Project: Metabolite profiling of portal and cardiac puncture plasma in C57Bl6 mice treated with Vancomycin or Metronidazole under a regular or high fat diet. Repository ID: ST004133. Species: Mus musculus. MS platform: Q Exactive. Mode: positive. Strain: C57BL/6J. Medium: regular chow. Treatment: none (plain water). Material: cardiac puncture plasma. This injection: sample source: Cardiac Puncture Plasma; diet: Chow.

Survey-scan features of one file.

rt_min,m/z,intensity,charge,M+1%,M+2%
4.61,85.028,5.9e5,-,-,-
4.61,145.049,5.6e5,-,-,-
4.61,172.059,5.5e5,-,-,-
4.61,140.106,4.9e5,-,-,-
4.61,127.038,4.6e5,-,-,-
4.61,233.040,2.4e5,-,-,-
4.61,122.096,2.0e5,-,-,-
4.61,102.127,6.2e5,-,-,-
4.61,285.088,4.9e5,1,12,6
4.61,245.065,4.0e5,1,8,-
4.61,163.059,3.6e5,1,8,-
4.61,186.221,2.8e5,-,-,-
4.61,276.072,2.7e5,-,-,-
4.61,97.028,2.5e5,-,-,-
4.61,203.052,1.8e5,-,-,-
4.62,262.072,3.3e5,-,-,-
4.63,262.178,5.1e5,-,-,-
4.63,261.088,4.0e5,-,-,-
4.63,130.049,1.5e6,-,-,-
4.63,332.328,9.0e5,1,25,-
4.64,304.297,1.2e6,1,24,3
4.64,214.084,2.3e5,-,-,-
4.64,496.270,2.3e6,1,30,-
4.64,256.062,2.0e5,-,-,-
4.65,464.280,2.1e6,1,30,4
4.65,226.036,8.2e5,1,6,-
4.65,500.302,7.3e5,1,28,-
4.65,154.016,6.8e5,-,-,-
4.65,198.042,6.2e5,1,7,6
4.65,482.290,5.3e5,1,44,-
4.65,184.026,4.5e5,-,-,-
4.65,337.271,3.2e5,1,28,-
4.65,339.287,2.9e5,1,27,-
4.65,208.026,2.1e5,-,-,-
4.65,157.049,1.8e5,-,-,-
4.65,190.070,2.3e6,1,7,-
4.65,462.264,1.2e6,1,32,-
4.65,517.328,8.7e5,1,29,-
4.65,538.278,6.9e5,1,30,-
4.65,210.096,4.4e5,-,-,-
